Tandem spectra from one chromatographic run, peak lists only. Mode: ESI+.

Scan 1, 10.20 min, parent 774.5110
116.070 6
122.098 7
185.098 6
186.123 12
195.007 5
197.122 5
292.112 5
295.119 11
296.125 6
306.167 5
321.285 5
333.159 6
334.164 8
335.176 5
374.287 5
401.258 5
452.807 5
469.894 7
662.384 9
713.943 5
714.490 12
715.480 7
760.579 5
771.491 9
771.535 8
772.501 14
772.605 6
774.509 100

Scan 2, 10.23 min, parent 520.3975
115.078 11
121.103 17
130.161 11
132.098 11
133.100 11
179.115 11
181.128 13
185.891 11
191.107 41
204.144 11
208.141 17
214.122 17
232.139 11
246.073 14
250.143 100
251.146 15
254.146 11
264.262 12
265.148 11
278.137 36
288.285 15
296.147 14
321.227 11
342.096 12
408.272 24
517.368 12
518.352 17
520.398 31

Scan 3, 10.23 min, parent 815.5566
117.095 18
174.109 14
175.133 28
186.126 50
206.143 25
215.149 20
229.133 20
232.995 16
233.169 17
244.168 18
270.712 15
273.184 17
302.217 18
302.702 19
310.862 15
368.276 15
371.150 14
381.403 14
389.270 14
440.375 17
487.318 26
545.405 14
646.947 15
678.573 17
781.664 14
802.419 20
813.353 14
815.555 100

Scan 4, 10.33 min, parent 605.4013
137.077 20
160.075 15
163.109 16
166.117 16
179.065 17
211.108 16
225.074 48
226.079 17
227.091 29
269.103 24
288.242 14
309.180 16
406.748 14
412.708 18
428.349 14
433.257 20
434.249 15
490.319 31
491.311 38
493.277 30
493.337 16
545.381 20
601.424 15
602.437 92
603.337 15
603.439 100
603.499 24
605.401 78

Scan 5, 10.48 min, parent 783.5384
87.044 100
112.051 33
117.093 64
175.138 56
185.144 43
201.120 36
203.127 74
204.127 43
206.141 46
229.141 66
243.951 39
258.163 87
273.185 34
299.215 42
305.878 43
318.880 35
319.215 53
345.728 33
353.882 46
427.264 36
430.293 36
436.289 37
468.232 39
707.462 54
740.008 34
765.487 48
777.532 36
779.505 37

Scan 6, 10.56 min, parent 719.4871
78.984 22
80.950 14
124.085 15
157.124 31
175.953 14
191.181 16
206.143 20
244.172 20
254.169 17
255.166 20
265.269 15
273.180 21
273.205 24
282.280 22
345.233 15
480.321 15
487.315 16
497.142 14
546.373 28
577.516 87
578.518 35
579.307 15
579.525 17
587.560 19
612.423 14
717.440 37
717.487 16
719.484 100

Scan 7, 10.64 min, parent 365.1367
134.062 54
150.921 56
166.158 62
176.067 45
182.154 44
183.190 51
184.889 100
200.197 46
211.085 74
287.130 48
288.141 54
306.154 62
307.188 48
319.187 56
331.399 44
362.158 63
362.714 52
363.206 49
363.331 34

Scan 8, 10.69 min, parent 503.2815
80.949 19
89.060 17
143.088 15
147.118 16
176.064 12
182.956 15
184.989 13
192.944 15
236.978 12
249.066 16
249.160 13
287.863 17
301.002 13
301.212 15
324.138 16
337.110 11
337.231 15
369.146 12
399.236 13
437.248 12
443.317 19
457.278 51
457.354 15
458.283 14
463.344 13
473.479 13
501.379 13
503.284 100

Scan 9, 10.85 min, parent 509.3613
99.061 13
205.064 15
215.093 15
220.207 17
237.104 15
244.850 14
246.117 17
248.158 13
256.259 25
256.287 17
257.132 13
305.135 12
312.816 12
315.109 19
343.124 14
358.128 14
371.167 16
391.216 14
397.225 49
397.299 15
410.353 12
431.837 14
443.323 17
449.371 14
506.337 16
507.331 31
507.398 14
509.359 100

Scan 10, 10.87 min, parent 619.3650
130.163 12
132.105 11
144.126 10
146.915 10
150.942 14
177.080 11
178.095 13
183.083 11
191.109 10
191.183 11
198.856 11
226.948 11
259.110 11
268.819 10
270.971 12
275.182 10
329.246 12
337.132 13
339.311 10
417.303 13
452.657 11
454.202 10
474.956 11
554.360 11
616.579 11
617.413 12
617.542 17
619.371 100

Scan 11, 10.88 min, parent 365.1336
82.948 76
114.135 83
149.140 67
160.036 83
162.995 90
183.182 83
184.895 83
185.893 63
186.216 64
202.774 70
219.057 70
233.110 79
303.095 51
306.207 77
319.167 71
321.109 49
349.321 100
350.165 63
363.192 53
363.268 37
365.134 44

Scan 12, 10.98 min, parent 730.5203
55.895 10
65.961 10
90.975 12
119.016 13
133.087 10
148.079 9
157.124 18
162.047 9
273.197 9
286.173 9
338.185 10
355.154 11
389.197 10
439.163 10
516.465 9
615.498 14
616.365 10
625.385 9
653.453 11
686.439 25
689.436 9
695.064 10
701.488 9
727.466 19
728.131 12
728.475 29
728.587 11
730.519 100

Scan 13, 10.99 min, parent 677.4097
115.084 17
154.083 20
158.970 18
165.162 22
166.086 25
177.099 24
222.117 24
242.280 35
247.213 17
260.169 17
261.166 17
284.809 17
291.234 44
301.082 24
303.828 20
317.023 17
337.823 21
403.196 21
408.245 18
415.268 17
463.358 26
472.340 17
526.360 22
533.315 19
663.443 17
674.549 27
675.454 40
677.408 100

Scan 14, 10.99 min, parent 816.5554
117.089 23
131.038 15
157.105 17
167.184 17
186.116 18
193.088 16
200.126 17
203.123 16
215.148 23
233.171 16
258.168 20
259.137 18
270.916 20
286.176 28
286.207 18
331.730 17
338.156 16
341.189 15
352.850 15
380.178 23
470.717 16
544.418 15
643.496 17
813.701 16
814.046 16
814.525 39
815.036 40
816.560 100

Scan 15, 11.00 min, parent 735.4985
115.095 18
173.101 15
176.065 15
193.087 29
215.162 14
216.933 18
237.087 17
239.087 31
273.205 15
288.196 27
353.164 16
355.166 14
371.243 16
423.332 15
441.157 14
490.709 16
507.366 14
545.862 18
547.406 15
591.500 17
598.294 14
617.518 14
641.451 14
673.462 32
732.529 30
733.505 45
733.992 21
735.506 100

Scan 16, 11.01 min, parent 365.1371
133.076 58
184.884 86
185.899 50
191.036 100
249.189 73
276.170 51
349.319 72
357.301 41
363.198 50

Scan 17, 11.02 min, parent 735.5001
106.982 10
107.965 9
164.012 10
183.030 9
195.107 26
207.104 11
209.080 10
214.135 10
239.091 26
255.088 14
257.100 13
258.111 11
286.955 9
405.035 10
467.208 13
467.305 9
495.261 9
568.191 9
599.497 11
617.522 9
623.373 21
673.474 10
675.495 11
731.528 25
732.541 11
733.483 44
733.984 15
735.503 100

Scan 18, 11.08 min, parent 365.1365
105.915 26
162.055 41
180.951 47
182.151 57
183.185 100
228.133 56
240.206 40
243.855 41
266.076 23
268.204 55
277.781 52
308.170 65
324.325 95
348.168 52

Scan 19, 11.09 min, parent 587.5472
83.096 8
126.119 5
132.983 5
149.116 5
156.951 7
163.058 6
186.118 7
194.030 7
200.964 5
296.021 5
299.139 6
352.786 6
354.299 5
359.173 5
367.185 6
409.265 6
443.304 5
460.298 7
473.433 5
477.077 5
497.339 7
517.521 5
522.903 5
530.852 6
582.051 6
583.875 6
585.476 18
587.546 100

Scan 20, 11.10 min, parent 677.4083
62.915 20
115.071 14
137.133 13
176.063 13
185.049 13
218.011 13
222.953 14
225.017 14
247.209 17
255.228 14
288.190 11
291.195 12
313.180 17
337.103 12
341.071 14
363.257 13
366.976 19
371.158 13
378.729 22
381.186 12
444.154 20
482.402 15
565.346 12
572.427 12
586.524 17
675.377 15
675.498 19
677.406 100

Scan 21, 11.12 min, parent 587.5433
95.089 17
154.087 12
176.062 10
218.915 12
247.195 11
248.206 12
266.171 11
273.180 12
284.801 13
290.177 14
324.032 10
333.185 12
365.133 12
375.913 13
404.123 14
447.295 11
488.831 10
497.830 10
519.216 11
519.266 11
522.601 12
549.449 11
584.271 11
584.381 10
585.404 12
585.523 11
585.569 13
587.543 100

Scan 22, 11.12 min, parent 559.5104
125.020 11
133.088 9
134.099 10
140.069 10
146.855 10
158.966 15
162.047 8
164.115 10
177.111 9
190.981 10
254.823 10
279.930 8
285.805 9
308.981 9
309.366 10
311.284 10
323.178 8
325.196 11
383.174 8
413.274 9
457.796 11
474.274 9
489.407 8
501.371 10
520.975 13
536.364 9
557.474 10
559.513 100

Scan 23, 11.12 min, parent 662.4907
90.978 14
117.088 12
123.059 12
123.116 12
158.976 13
181.081 10
185.118 14
240.262 11
242.282 11
297.191 12
301.138 14
311.303 11
326.125 16
344.131 12
371.148 17
391.216 11
396.467 12
399.001 13
493.545 12
539.611 12
550.361 14
550.508 13
551.372 11
618.969 11
625.485 11
659.507 13
660.618 11
662.488 100

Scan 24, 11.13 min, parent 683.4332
115.131 36
177.114 29
185.067 34
197.068 31
218.912 37
242.284 31
243.940 32
252.218 36
252.831 29
254.154 38
260.168 31
264.048 41
331.207 30
371.865 29
385.181 30
397.132 33
411.111 30
463.303 31
466.960 30
486.807 31
531.239 35
568.365 32
590.423 39
615.490 39
632.500 31
678.498 36
681.396 61
683.430 100

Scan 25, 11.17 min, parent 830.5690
57.042 8
87.049 7
117.095 7
218.919 6
239.084 5
263.229 6
295.114 10
314.190 6
332.156 8
335.214 6
339.138 5
352.179 6
370.974 6
394.181 7
398.974 6
434.367 5
442.943 7
466.309 7
472.896 6
478.980 6
545.349 7
762.479 6
768.822 7
770.543 20
773.580 6
825.558 6
828.561 29
830.570 100

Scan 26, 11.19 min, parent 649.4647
80.949 5
111.119 4
121.068 4
175.132 4
177.113 4
184.898 4
185.079 5
187.091 5
193.047 4
213.078 24
218.932 5
226.953 5
365.192 6
367.335 4
423.195 7
425.215 11
477.324 7
507.295 5
535.322 8
536.326 5
537.342 20
538.338 8
575.320 4
576.498 4
589.437 8
590.439 5
647.444 36
649.466 100

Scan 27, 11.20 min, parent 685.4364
101.094 17
133.085 20
135.002 17
158.019 15
161.120 17
176.067 15
177.108 15
194.128 23
201.125 16
232.113 16
257.138 20
268.960 16
298.167 16
320.182 16
329.205 16
371.098 16
385.984 17
387.266 17
487.381 17
548.927 16
554.367 16
562.372 16
615.500 18
616.503 24
625.977 18
682.476 16
683.443 66
685.440 100

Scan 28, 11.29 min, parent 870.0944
71.085 30
87.045 53
146.150 33
157.100 37
200.123 75
203.131 64
215.141 31
229.143 100
244.183 40
247.125 31
258.166 38
261.169 33
280.155 33
287.184 34
308.005 30
316.209 51
319.214 37
338.239 35
389.278 37
447.315 37
497.105 42
603.428 33
635.091 35
654.479 31
732.997 34
742.517 37
761.592 31
835.545 38

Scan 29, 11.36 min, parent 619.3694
90.975 15
90.992 21
96.920 15
170.961 18
176.064 15
197.100 17
233.075 14
238.155 17
262.872 17
311.312 14
343.271 20
346.665 16
364.260 14
367.309 15
371.148 18
386.977 13
399.950 15
434.954 14
445.397 14
489.280 15
491.309 13
516.312 15
573.354 25
594.430 13
611.731 16
617.334 14
617.435 16
619.363 100

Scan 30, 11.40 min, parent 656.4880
80.952 11
99.117 12
108.082 12
118.090 10
124.090 15
151.072 11
176.067 11
181.087 10
186.124 10
226.955 20
234.068 9
244.038 11
264.119 16
269.857 10
296.036 10
296.988 11
311.305 11
320.107 10
544.361 35
545.374 28
546.372 19
548.485 12
549.334 9
585.583 10
587.528 10
599.534 10
645.409 11
656.485 100

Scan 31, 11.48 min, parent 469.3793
107.962 41
132.105 39
157.105 33
162.055 32
176.067 33
198.028 36
198.924 40
212.239 66
237.888 35
242.954 30
266.062 35
270.327 41
300.975 34
301.075 29
314.064 56
317.317 31
324.110 30
343.230 46
400.191 35
413.216 30
452.392 30
466.525 30
466.993 38
467.205 35
467.273 34
467.323 34
467.556 33
469.379 100

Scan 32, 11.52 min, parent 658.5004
80.945 2
158.963 3
178.903 2
181.087 2
199.134 2
260.896 2
322.128 6
357.147 2
400.843 3
420.208 2
434.250 6
448.893 2
454.978 2
489.310 3
500.395 2
538.584 2
544.353 7
546.376 24
547.379 11
548.390 3
549.337 4
559.371 2
593.793 2
601.450 4
655.669 2
656.483 6
656.541 5
658.501 100

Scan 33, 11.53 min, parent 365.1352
60.009 73
72.901 55
85.102 79
95.950 100
132.178 100
143.116 45
158.964 85
166.155 62
183.185 65
185.116 41
223.987 46
239.094 38
246.769 30
350.315 45
363.250 35

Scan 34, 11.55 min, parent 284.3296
63.987 25
67.078 25
80.947 26
90.975 39
91.052 33
128.046 42
130.063 23
146.059 38
148.031 24
161.875 34
164.144 33
164.917 28
173.064 25
174.059 24
175.061 88
176.066 37
182.897 24
186.055 100
188.070 58
200.070 27
200.100 30
201.088 27
202.082 40
212.070 26
217.038 39
250.087 23
282.208 29
284.331 85

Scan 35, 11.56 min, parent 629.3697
105.073 16
132.986 13
158.964 16
208.837 18
210.948 14
218.940 12
242.282 13
273.109 17
283.271 12
300.977 14
302.964 15
311.016 13
312.034 15
384.348 14
403.123 13
410.295 15
412.767 15
427.953 14
444.850 15
458.798 13
471.272 12
529.405 12
563.435 13
625.891 13
626.378 12
626.418 12
627.239 14
629.373 100

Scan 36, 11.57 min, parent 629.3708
90.976 9
105.069 10
133.084 8
175.955 7
195.187 8
200.953 8
222.976 14
225.103 7
247.966 8
273.174 7
290.944 7
294.972 13
308.962 10
338.315 7
356.068 7
367.341 10
371.165 7
380.204 8
412.177 7
443.308 10
462.031 8
474.774 7
501.311 7
588.808 10
620.412 7
625.199 7
626.392 8
629.371 100

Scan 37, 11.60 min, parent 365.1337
90.976 88
122.856 69
132.098 100
161.056 85
163.150 66
177.046 95
183.183 69
213.009 73
296.161 45
307.161 61
324.323 35
363.158 99
363.287 68
365.139 64

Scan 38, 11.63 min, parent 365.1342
90.976 84
133.856 88
169.042 62
182.894 62
184.894 94
185.057 93
202.073 99
213.018 59
215.249 66
221.113 49
279.094 96
308.131 54
322.311 53
324.338 100
325.323 59
331.813 53
349.333 50
363.329 84

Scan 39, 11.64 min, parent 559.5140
132.084 12
147.033 10
158.964 10
176.063 14
176.119 12
190.044 13
205.054 10
216.915 18
228.868 10
236.947 12
254.983 14
283.130 12
305.095 13
327.219 11
360.285 18
375.151 11
376.330 13
425.115 12
426.136 10
470.319 13
493.216 13
499.185 10
499.363 11
515.318 14
516.341 11
528.596 11
557.438 27
559.516 100

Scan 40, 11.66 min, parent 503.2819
107.968 13
129.092 17
162.044 17
163.056 13
175.039 11
176.061 14
184.893 16
184.984 13
186.905 14
222.187 13
247.065 17
252.876 12
264.275 15
285.167 15
301.205 12
346.278 14
371.157 13
372.173 12
399.234 25
415.210 14
439.236 13
445.269 11
457.271 15
477.255 12
501.326 13
501.372 23
501.426 16
503.282 100

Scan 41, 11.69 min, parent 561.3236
107.968 11
118.091 12
153.106 13
158.959 13
162.047 11
176.063 13
226.941 13
254.986 13
274.137 13
289.156 13
298.023 14
325.140 12
352.255 12
400.285 14
427.286 11
447.679 11
449.303 11
457.292 11
493.445 11
515.331 16
516.315 12
519.435 11
529.812 12
559.375 56
559.453 29
559.513 100
559.618 11
561.322 81

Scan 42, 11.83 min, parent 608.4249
87.048 14
215.152 10
216.938 10
233.175 16
233.207 10
241.099 7
299.300 7
331.208 7
343.325 7
345.982 9
350.720 7
364.850 8
376.246 6
402.006 10
443.204 8
487.332 6
492.220 7
516.347 7
531.646 9
535.411 8
565.581 8
570.960 8
587.456 7
588.926 6
605.429 12
606.563 6
606.901 6
608.425 100

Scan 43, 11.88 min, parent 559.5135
68.921 19
90.977 37
99.077 14
158.965 19
175.031 16
216.924 18
218.922 14
226.958 21
269.187 19
279.270 16
303.196 20
308.075 17
323.154 15
339.154 25
357.153 17
372.151 17
406.018 13
409.329 18
428.356 17
457.285 19
465.096 17
517.449 13
528.533 13
536.340 14
556.947 14
557.421 28
557.480 16
559.513 100

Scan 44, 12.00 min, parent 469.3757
95.085 40
98.091 40
116.052 36
134.999 39
142.923 30
161.026 48
198.965 46
210.146 32
227.195 36
238.012 35
266.054 34
266.973 32
268.876 49
270.316 30
278.187 41
280.133 42
300.228 32
311.089 33
324.326 31
330.990 38
343.136 42
359.051 31
449.379 42
466.466 30
467.141 36
467.261 31
467.532 30
469.374 100

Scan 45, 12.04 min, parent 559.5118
158.965 12
162.046 17
176.073 12
201.050 10
204.063 9
216.914 19
220.976 11
226.111 10
237.203 13
242.278 11
269.864 13
338.310 9
357.134 10
363.202 10
375.184 9
417.898 12
421.155 10
457.264 10
458.282 10
515.325 18
515.909 12
516.324 14
518.989 10
519.256 10
525.430 10
540.261 10
557.435 12
559.511 100

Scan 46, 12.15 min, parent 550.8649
133.117 7
152.146 6
159.038 6
161.035 7
162.125 12
183.146 8
193.104 6
210.968 8
217.023 5
223.156 8
257.012 6
287.027 7
329.173 6
329.382 7
341.409 7
355.146 6
355.270 6
371.391 6
378.382 6
413.443 6
437.432 6
467.392 8
486.555 6
493.664 8
529.616 7
534.744 6
548.865 6
550.865 100

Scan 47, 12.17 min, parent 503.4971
91.016 14
116.100 15
135.061 17
163.083 14
174.139 13
175.109 12
176.031 16
184.972 16
211.129 15
241.215 16
252.983 12
267.300 13
298.154 11
299.206 16
301.338 12
313.779 13
331.366 11
337.387 13
371.122 13
371.329 21
399.403 12
434.476 13
457.485 20
458.335 17
458.479 16
463.240 13
501.541 16
503.497 100

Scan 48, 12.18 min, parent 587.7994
91.019 15
137.082 11
159.031 17
198.942 14
200.983 12
213.101 15
217.013 13
217.222 17
228.065 14
231.193 13
301.197 13
301.338 13
310.201 12
313.262 13
323.179 13
387.083 10
413.397 13
413.454 13
476.558 15
494.344 11
526.230 11
533.911 10
553.597 12
584.650 11
585.696 24
585.754 10
585.939 13
587.797 100

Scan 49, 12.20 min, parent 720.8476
99.127 13
140.134 12
145.133 12
159.030 12
200.203 15
217.016 12
225.132 12
229.231 13
244.047 23
261.274 13
278.259 16
278.281 14
393.434 12
423.348 14
443.402 12
452.936 13
491.508 16
496.500 16
497.495 21
519.070 12
569.109 13
573.805 14
579.789 23
583.241 12
608.678 15
609.666 13
717.721 13
720.852 100

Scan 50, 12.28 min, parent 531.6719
91.008 23
117.137 16
135.024 17
141.039 15
148.088 14
159.020 13
161.073 13
163.050 14
165.190 12
201.086 12
213.085 13
227.033 20
231.075 12
231.172 13
237.297 14
260.141 17
329.365 22
362.405 12
365.211 14
427.175 20
445.398 14
467.379 22
473.453 13
529.502 16
529.582 17
529.636 24
529.996 16
531.671 100

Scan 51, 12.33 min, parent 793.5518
117.100 15
130.168 18
137.017 13
175.149 13
216.937 13
221.165 12
242.954 12
244.988 14
261.188 12
273.241 15
291.206 11
297.019 13
301.921 14
342.265 15
352.935 12
413.250 12
464.286 11
489.199 14
495.304 23
588.582 11
607.421 12
657.221 12
661.110 14
707.539 12
790.621 35
790.670 22
791.641 22
793.550 100

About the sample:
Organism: Pseudomonas aeruginosa
Mass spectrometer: maXis
Study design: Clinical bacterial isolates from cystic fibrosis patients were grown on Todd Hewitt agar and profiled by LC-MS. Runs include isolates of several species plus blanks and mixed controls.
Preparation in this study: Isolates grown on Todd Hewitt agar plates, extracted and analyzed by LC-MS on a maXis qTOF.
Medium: Todd Hewitt agar
Material: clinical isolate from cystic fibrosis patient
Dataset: CF Strains Todd Hewitt Agar
